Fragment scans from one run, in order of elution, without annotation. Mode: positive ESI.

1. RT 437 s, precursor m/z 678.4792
337.1039:51 338.1094:14 365.1342:100 366.1377:23 678.4773:10

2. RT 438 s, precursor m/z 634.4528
121.1017:18 131.0836:15 159.9602:15 167.1066:18 183.1062:16 243.1726:15 282.2871:18 285.1806:18 325.1952:18 337.1073:45 361.0911:16 365.1323:28 366.2094:15 423.2870:14 463.2477:16 494.3268:14 519.0737:15 565.0514:18 631.4154:15 631.4929:19 631.5328:15 634.4557:100

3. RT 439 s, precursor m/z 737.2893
134.0870:7 178.0753:10 211.1505:7 225.1768:8 239.1680:7 251.0387:8 280.0168:9 286.9493:8 291.1101:8 293.2137:7 316.9445:8 317.9931:8 337.0889:14 365.1252:8 377.1869:7 399.1160:7 415.2428:8 424.3552:8 652.0110:7 735.4881:7 735.6923:7 737.2929:100

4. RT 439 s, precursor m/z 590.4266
107.0838:22 149.0608:30 179.1115:21 233.0642:22 251.1302:22 295.1847:22 302.1251:23 365.1374:18 366.1370:20 384.3680:22 464.2666:21 521.2047:22 575.3676:19 585.2047:19 590.4252:100

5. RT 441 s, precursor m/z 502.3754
178.0924:5 207.2083:6 214.9550:7 251.0986:6 260.8796:8 286.0945:6 299.9966:9 313.2742:6 320.1239:7 332.1298:7 365.1290:10 427.1037:7 459.0678:6 481.3552:6 502.3777:100

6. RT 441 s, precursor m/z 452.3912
133.0831:16 141.1551:6 142.1710:6 173.1460:6 175.0163:5 177.1093:17 195.1274:6 239.1469:30 240.1536:7 241.2572:5 285.2767:8 286.2816:6 318.1102:7 341.2462:5 365.1225:6 366.1293:5 414.3723:6 435.3665:100 435.5186:7 436.3707:35 437.3649:6 452.3887:7

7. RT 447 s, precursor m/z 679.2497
337.1042:48 338.1053:14 339.1111:7 365.1339:100 366.1373:22

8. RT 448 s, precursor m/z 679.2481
337.1039:50 338.1067:13 365.1352:100 366.1377:19

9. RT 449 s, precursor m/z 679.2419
337.1028:36 338.1072:11 365.1340:100 366.1385:31

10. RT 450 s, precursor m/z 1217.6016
111.0410:2 129.0501:2 177.0880:8 201.1096:4 202.1200:2 255.1557:2 273.1699:3 378.2108:2 401.2138:3 545.2324:2 641.3204:5 695.3565:2 745.3389:3 800.3777:2 841.4180:3 895.4618:2 896.4731:3 945.4425:2 1212.6464:3 1213.6617:5 1214.6611:4 1217.6089:100

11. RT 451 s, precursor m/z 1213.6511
102.0643:25 129.0519:38 177.0883:100 201.1106:58 255.1554:33 273.1741:21 274.1656:21 377.1958:56 378.1983:28 383.2123:30 401.2159:41 402.2138:38 455.2715:21 473.2719:22 601.3215:22 624.3124:36 695.3516:26 745.3441:32 895.4760:25 945.4306:31 1152.5697:22 1213.6526:48

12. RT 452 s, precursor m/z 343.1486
105.0313:23 106.0357:5 163.0739:100 164.0764:18 327.2798:4 341.2610:5

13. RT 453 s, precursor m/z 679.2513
337.1028:39 338.1078:13 365.1340:100 366.1364:21

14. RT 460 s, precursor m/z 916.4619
105.0655:39 111.0775:21 123.0845:14 177.1460:100 178.1495:25 201.1754:13 248.0060:9 255.2369:12 322.0298:11 377.3151:47 378.3181:10 454.0916:10 545.4098:13 546.1310:10 566.1364:31 577.4801:11 578.4854:10 599.4739:12 678.1924:21 777.6456:12 790.2371:9 799.6337:12

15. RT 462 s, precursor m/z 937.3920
177.1994:74 255.2805:74 337.3168:42 338.3203:65 343.3651:71 365.3669:100 525.7631:61 541.1045:71 561.6751:68 589.8041:77 599.3088:61 611.4244:81 876.2097:77 923.0228:61

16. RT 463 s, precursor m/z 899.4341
105.0650:16 106.0707:6 111.0754:13 112.0832:7 123.0813:11 177.1454:100 178.1551:15 183.1588:9 217.1893:6 263.2255:7 365.2546:7 377.3134:62 378.3182:17 380.3331:7 401.3392:8 577.4832:34 578.4863:9 705.5759:8 706.5750:9 777.6517:11 778.6515:8 897.0801:6

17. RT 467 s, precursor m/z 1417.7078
111.0474:3 123.0413:3 177.0889:5 201.1105:7 202.1178:2 273.1675:3 298.2705:2 357.1427:3 367.1384:2 377.1966:3 379.2032:2 402.2158:3 411.2257:2 441.2007:3 475.2785:2 721.3326:3 830.4237:3 1199.6003:3 1413.7542:7 1413.8579:2 1414.7588:5 1417.7122:100

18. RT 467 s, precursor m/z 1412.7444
177.0902:53 183.0990:32 201.1107:100 215.1387:33 255.1576:64 257.2254:29 273.1723:51 329.1618:30 365.2247:32 377.1930:100 383.2203:32 401.2150:83 402.2274:45 455.2601:50 577.2978:50 578.3188:42 601.3160:46 744.4382:29 971.6971:29 1049.5120:30 1166.0347:32 1412.7480:91

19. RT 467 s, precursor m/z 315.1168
105.0325:48 106.0340:8 111.0851:11 111.1165:7 116.9868:7 126.9780:7 149.0582:100 150.0655:28 151.0628:9 164.1539:8 177.0527:8 177.0914:8 258.2457:8 302.1874:10 313.1592:25 313.2726:6

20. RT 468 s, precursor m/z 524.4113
165.0646:19 193.1281:15 195.1155:16 201.1151:15 205.0999:18 231.2105:16 279.1560:17 281.2060:17 283.1732:53 286.2729:16 337.1001:18 439.6987:18 479.3921:28 480.4791:17 508.4075:30 521.0825:23 521.2087:100 521.3492:19 522.2157:54 522.3521:15 522.5840:16 524.4094:72

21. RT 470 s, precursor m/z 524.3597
149.1021:13 193.0713:13 193.1273:15 202.1172:13 221.1525:12 283.1784:20 315.2903:12 329.2878:13 337.1123:12 369.2917:12 462.1229:13 479.3937:17 480.4061:11 508.3696:14 510.3996:14 521.2080:88 521.3439:52 522.2159:42 522.3477:25 524.3635:100

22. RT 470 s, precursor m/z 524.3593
123.0766:9 151.1117:9 173.1303:12 177.0924:19 245.1385:12 258.8638:9 283.9464:10 284.1776:9 337.1026:16 339.1121:10 369.3054:11 479.3990:11 505.4172:12 508.4253:12 509.3847:7 521.2087:56 521.3669:6 522.2176:43 522.3475:13 522.5763:8 524.3627:100

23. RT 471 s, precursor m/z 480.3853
97.1047:25 107.0842:34 117.0557:25 125.0951:50 127.0900:28 135.0881:25 141.1125:62 143.1113:25 149.0925:26 189.1066:39 205.1045:28 207.0338:34 220.2103:26 223.1171:29 227.1258:46 239.1432:91 253.0873:32 319.0720:28 435.3650:100 463.3724:34 478.6895:29 480.3875:99

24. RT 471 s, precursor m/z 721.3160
101.0586:3 106.0360:4 111.0390:4 111.0872:4 123.0470:4 141.1228:4 177.9693:4 178.0966:5 213.1081:4 225.1530:5 266.1663:5 267.1142:4 283.2549:5 337.1021:4 365.1320:4 378.2005:6 381.1079:14 407.3643:4 538.9095:5 681.1398:4 719.5579:5 721.3165:100

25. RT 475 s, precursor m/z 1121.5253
111.0452:10 165.0875:9 177.0881:21 191.0598:9 255.1568:9 270.2851:9 296.2617:9 367.1382:9 384.2315:10 423.1969:13 521.2161:16 546.2448:12 587.3469:10 599.2819:15 690.4695:11 745.3380:15 746.3304:12 799.4120:16 943.5376:10 999.4905:11 1080.6359:10 1121.5192:100

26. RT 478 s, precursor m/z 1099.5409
105.0316:31 106.0331:8 111.0425:15 123.0408:9 177.0897:100 178.0920:17 183.1033:10 201.1107:12 255.1599:9 309.2745:8 377.1938:65 378.1978:19 401.2097:11 577.2991:41 578.3100:14 705.3465:7 777.4066:19 778.4076:14 905.4703:12 906.4490:7 977.5159:8 978.5123:8

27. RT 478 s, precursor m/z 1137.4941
199.1519:7 211.0698:8 217.0971:7 269.1360:9 273.1835:9 316.0075:7 337.0905:7 338.0988:7 365.1380:6 449.8581:8 504.2202:9 611.4354:8 639.2056:10 672.5176:7 806.4561:7 939.7496:7 1057.9733:7 1133.4209:7 1137.5032:100

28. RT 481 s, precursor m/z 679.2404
337.1035:57 338.1058:13 365.1333:100 366.1402:28 367.1403:6

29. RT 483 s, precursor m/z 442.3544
135.1189:18 175.0136:28 179.0024:23 187.9425:26 334.1946:28 359.0011:19 402.1523:21 440.3115:19 440.3824:38 442.3589:100

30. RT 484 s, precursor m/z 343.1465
105.0321:39 106.0342:5 107.9290:4 163.0741:100 164.0773:20

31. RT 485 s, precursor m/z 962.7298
113.0593:5 115.1105:4 173.1500:9 181.0860:4 203.9928:5 217.1820:5 226.1595:4 231.2004:5 233.1664:5 289.2460:11 313.2110:4 328.9960:4 347.2813:7 349.2701:5 366.1373:5 407.2922:5 412.9209:5 667.9470:5 809.5588:5 812.9281:5 959.6614:5 962.7357:100

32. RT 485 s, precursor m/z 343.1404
105.0310:59 106.0367:8 107.0839:4 133.1059:5 149.1289:4 153.0536:6 156.9845:5 163.0747:100 164.0778:19 165.0834:6 280.0370:5 292.2036:5 293.0675:5 293.2036:8 311.2156:5 334.2057:5 341.2647:5

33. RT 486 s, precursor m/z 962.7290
173.1539:29 219.1083:9 231.1903:15 252.8882:9 277.1400:9 309.0903:11 309.2847:9 337.1033:15 351.7565:9 365.1298:10 416.2971:11 455.2549:10 458.2760:9 459.3364:9 471.2542:10 495.3618:8 517.3495:9 623.3273:16 640.4829:9 945.6932:13 945.7338:16 962.7297:100

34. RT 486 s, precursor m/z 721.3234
93.0648:5 105.0318:15 111.0432:4 143.1066:4 150.0943:5 177.0891:10 178.0943:4 183.1089:4 191.1864:5 203.1673:4 283.2561:7 287.1145:4 337.1124:5 377.1956:5 379.2425:4 381.1031:10 383.1064:4 424.3555:5 448.2403:4 525.2753:4 643.5408:4 721.3171:100

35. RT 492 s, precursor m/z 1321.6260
105.0321:2 177.0912:5 178.0931:2 377.1953:6 378.1973:2 383.2085:1 402.2194:1 545.2294:1 577.2968:1 745.3462:2 777.4109:1 799.3841:3 800.3872:5 945.4446:3 999.4894:2 1000.5002:2 1199.5886:1 1316.6682:3 1317.6805:7 1318.6871:5 1319.6903:2 1321.6361:100

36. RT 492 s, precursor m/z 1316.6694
105.0336:8 177.0885:61 178.0908:16 183.0975:11 201.1116:10 255.1597:16 256.1615:7 365.1955:7 377.1936:65 378.1990:9 383.2080:17 401.2115:17 455.2529:8 577.3027:18 578.2963:8 599.2997:6 714.3917:6 800.3781:8 945.4484:10 946.4371:5 999.4910:10 1316.6843:100

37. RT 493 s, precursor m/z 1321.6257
105.0307:2 141.0756:1 177.0909:5 178.0948:2 377.1942:3 378.1986:3 379.1923:2 578.3220:2 599.2714:1 600.2750:2 745.3425:2 778.4142:1 799.3857:3 800.3860:2 945.4495:2 999.4891:3 1200.5844:2 1316.6759:4 1317.6780:6 1318.6852:5 1319.6741:3 1321.6335:100

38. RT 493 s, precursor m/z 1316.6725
105.0327:17 123.0457:19 177.0888:65 183.1015:11 201.1116:43 255.1563:21 377.1941:61 378.1929:33 379.1888:9 401.2101:11 577.2896:9 578.3154:10 599.2825:10 745.3380:15 799.3890:10 945.4415:9 976.2205:9 977.5109:9 999.4886:14 1199.5917:11 1200.6135:9 1316.6776:100

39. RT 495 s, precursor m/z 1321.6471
123.0435:4 133.0623:6 177.0847:9 221.0831:5 228.9577:5 244.1222:5 377.1950:15 397.2159:5 435.1703:5 456.2395:6 639.1250:6 745.3407:10 777.3915:6 945.4457:5 1201.6163:5 1218.0913:5 1316.6250:6 1316.7043:5 1317.6633:6 1318.6663:11 1319.7152:5 1321.6306:100

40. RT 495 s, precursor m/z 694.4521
131.0751:6 141.1157:6 175.1341:6 177.0899:6 188.1416:6 204.1688:6 211.0981:6 223.1468:6 255.2317:10 337.1166:7 349.1945:6 353.0735:6 365.1381:8 366.1346:16 381.1078:10 418.2475:6 686.0157:6 691.4569:6 692.4482:9 692.5862:7 692.6481:6 694.4562:100

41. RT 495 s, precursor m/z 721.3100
105.0314:7 106.0351:4 159.1207:4 177.0909:7 216.1899:5 283.1497:4 283.2597:8 296.2242:5 337.0960:7 340.9305:4 343.1551:4 377.2055:4 378.1961:4 381.1065:5 409.3692:6 440.9627:4 444.2713:4 495.2955:4 642.5194:6 706.6808:4 718.5480:6 721.3162:100

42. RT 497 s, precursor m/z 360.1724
105.0322:23 163.0742:100 164.0778:17

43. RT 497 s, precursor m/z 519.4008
105.0352:34 115.1170:21 173.1538:31 177.0892:98 178.0938:37 214.1634:19 231.1930:28 241.1997:35 269.7207:20 328.2591:21 355.2702:20 365.1372:31 399.1741:21 510.8905:89 511.3870:98 511.8871:29 512.0224:23 512.3914:22 513.3672:93 513.8666:37 517.2406:21 519.4022:100

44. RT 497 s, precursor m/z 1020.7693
105.0445:9 115.1128:10 117.0922:8 129.0587:7 143.1065:8 173.1590:11 177.0862:16 236.1338:7 256.2282:8 272.1974:8 401.2120:11 442.8810:7 599.2814:11 641.3158:10 679.3713:7 745.3516:10 753.8959:7 799.3780:12 988.5085:7 1017.5045:38 1018.5049:46 1020.7717:100

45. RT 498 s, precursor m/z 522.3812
117.0879:38 173.1502:35 175.1341:21 177.0872:26 214.1542:38 215.1367:22 231.1933:29 233.1705:21 242.1815:21 269.7189:41 270.2248:20 365.1325:20 505.3379:21 510.8912:43 511.3874:64 511.8930:48 513.8680:72 514.3643:26 519.4034:65 519.5403:21 519.9037:48 522.3845:100

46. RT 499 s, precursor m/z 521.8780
115.1091:32 173.1551:36 177.0936:26 214.1530:37 243.1733:44 251.1918:19 269.7134:18 270.7137:20 272.1974:18 412.7631:21 417.3157:21 461.9135:20 510.8925:64 511.3927:78 511.8922:50 512.3914:50 513.3664:66 513.8655:77 518.4532:18 519.4039:91 519.9066:31 521.8751:100

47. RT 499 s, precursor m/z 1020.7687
105.0336:8 157.1015:8 172.1167:8 173.1524:12 175.1268:10 177.0891:13 183.1304:9 191.1203:11 231.1981:14 273.2119:8 282.2771:8 335.2532:8 347.2626:9 441.2047:14 487.3321:9 529.3521:8 545.2615:9 675.5368:9 895.4769:8 1017.5000:71 1018.5057:44 1020.7727:100

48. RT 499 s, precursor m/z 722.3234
97.9195:10 105.0330:17 105.0669:11 123.0472:19 129.0610:10 134.1055:12 135.1204:15 177.0902:23 283.2640:28 299.7281:10 381.1080:11 382.1129:15 411.3546:12 411.4047:12 465.3315:11 592.5527:11 599.2852:11 719.4789:18 719.5567:11 720.4636:17 720.7132:12 722.3165:100

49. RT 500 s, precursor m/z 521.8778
96.0867:13 115.1101:31 117.0857:11 126.1013:14 173.1522:24 178.0886:11 191.1643:15 251.1868:12 269.7215:13 272.1941:12 308.2449:12 359.2536:15 366.1333:14 510.8914:54 511.3907:23 511.8926:18 513.3678:51 513.7695:16 513.8729:21 514.3674:19 519.4092:33 521.8795:100

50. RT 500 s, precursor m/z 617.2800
105.0343:55 143.0709:40 168.9338:43 180.0974:47 184.8861:40 201.1211:55 213.1777:43 214.1542:47 227.2032:62 241.2109:40 306.1784:45 309.2754:79 310.2834:70 337.1055:70 365.1411:49 397.4020:43 579.5338:45 601.3206:49 602.5693:43 614.4662:38 614.5685:36 615.4482:100

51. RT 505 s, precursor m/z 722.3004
118.0904:39 125.0675:42 237.1064:42 249.1617:39 283.2587:69 284.2682:56 332.2024:39 345.1273:44 351.2532:47 377.1910:44 381.1102:71 397.3763:39 399.1814:51 517.8380:42 567.4075:41 599.2852:51 603.3554:41 701.5108:39 719.5031:47 719.5731:39 720.5574:63 720.6335:100

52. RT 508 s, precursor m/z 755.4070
131.0813:6 173.1524:6 179.1489:8 231.1942:10 233.1463:6 243.0952:7 298.7412:7 313.2357:7 337.1000:10 359.2537:7 365.1340:100 366.1374:44 367.1314:11 411.3645:9 413.2630:11 443.3164:8 743.5708:7 746.5338:7 751.5507:7 752.0723:14 752.6011:11 753.6038:8

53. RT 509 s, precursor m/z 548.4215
115.1111:34 117.0871:19 173.1512:20 233.0724:29 263.1519:19 272.1902:25 295.2299:27 301.2143:22 328.7544:27 330.2305:20 337.1038:36 356.7784:21 366.1449:23 385.7767:23 422.3633:21 539.9103:100 540.4169:91 541.4295:23 542.3889:53 542.4601:25 542.8941:60 543.3912:31

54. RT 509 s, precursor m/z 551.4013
115.1082:22 173.1517:21 209.1390:16 232.2062:13 261.2010:18 269.7277:16 272.1943:15 277.2127:18 289.2375:18 317.9118:14 349.2552:14 402.1885:14 485.3418:16 539.9086:66 540.4260:17 542.3898:24 542.8906:14 548.4282:83 548.9266:66 549.1207:14 549.4310:42 551.3998:100

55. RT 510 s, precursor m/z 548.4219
115.1096:18 117.0905:10 173.1499:34 175.1316:10 176.1413:8 231.1947:18 233.1726:12 241.1965:8 251.1828:11 270.7203:12 272.1973:10 298.7396:17 327.7627:12 385.7988:9 539.9099:80 540.4171:79 540.9156:45 541.4138:15 542.3912:52 542.8917:20 545.3675:9 548.4236:100

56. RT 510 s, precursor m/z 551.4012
101.0592:12 115.1102:17 135.0789:17 173.1530:26 214.1573:30 243.1823:23 251.1829:17 277.2103:12 295.2300:29 309.2770:14 359.2501:20 444.8416:13 456.3205:14 539.9116:50 540.4120:48 540.9138:24 542.3834:24 542.8927:24 543.3878:16 548.4266:32 548.9255:61 551.4042:100

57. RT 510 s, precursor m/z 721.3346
175.1427:17 177.0878:61 178.0929:28 179.0964:16 211.1507:17 266.1437:18 277.2096:16 280.2534:17 283.2628:100 313.1443:16 338.3475:16 378.2010:17 379.1436:19 381.1115:23 382.1031:19 399.1705:23 599.2773:38 688.5856:18 717.3636:23 718.3673:25 718.5876:19 719.5181:25

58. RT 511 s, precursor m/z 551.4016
115.1102:14 173.1512:24 174.1547:14 214.1583:8 233.1760:19 244.1689:9 269.7136:14 272.1954:13 289.2366:10 290.2391:12 533.4478:12 539.9112:39 540.4153:51 540.9133:15 541.4144:11 542.3887:25 542.8886:31 543.3901:14 548.4249:63 548.9260:59 549.4297:17 551.4042:100

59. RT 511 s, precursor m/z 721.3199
105.0308:13 107.0789:4 109.0950:4 123.0414:4 123.1119:4 161.1266:4 177.0891:13 185.1322:4 227.1293:6 230.1536:4 256.1711:4 282.2438:3 283.2597:9 285.1572:4 378.2044:4 401.1923:3 411.3589:4 436.3574:4 718.3698:5 718.6093:5 719.4758:5 721.3172:100

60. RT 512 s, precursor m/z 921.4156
229.9174:12 247.9357:16 321.9273:23 339.9381:8 341.9371:15 342.9138:8 350.9725:7 433.9407:8 453.9510:11 454.9311:10 472.9463:8 523.9531:10 545.2351:8 563.9730:11 565.9625:28 566.9489:8 657.9716:8 677.9727:47 678.9782:8 789.9886:65 917.4805:8 921.4235:100

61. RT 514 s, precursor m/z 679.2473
283.2601:8 337.1036:59 338.1022:8 365.1349:100 366.1398:17 367.1448:4

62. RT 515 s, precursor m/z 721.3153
105.0321:12 123.0392:4 138.0809:6 177.0910:11 180.0709:5 261.1112:4 269.7235:6 276.2010:5 283.2596:7 291.2209:4 309.2723:4 337.0994:6 356.7711:4 365.1271:4 377.2066:6 381.1046:7 423.3652:4 708.8818:4 717.3688:5 717.5389:5 719.4863:6 721.3193:100

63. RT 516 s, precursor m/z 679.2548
283.2650:7 337.1033:44 338.1061:17 365.1348:100 366.1366:20 367.1403:11

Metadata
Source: Homo sapiens
Mass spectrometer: maXis
Material: skin swab
Study: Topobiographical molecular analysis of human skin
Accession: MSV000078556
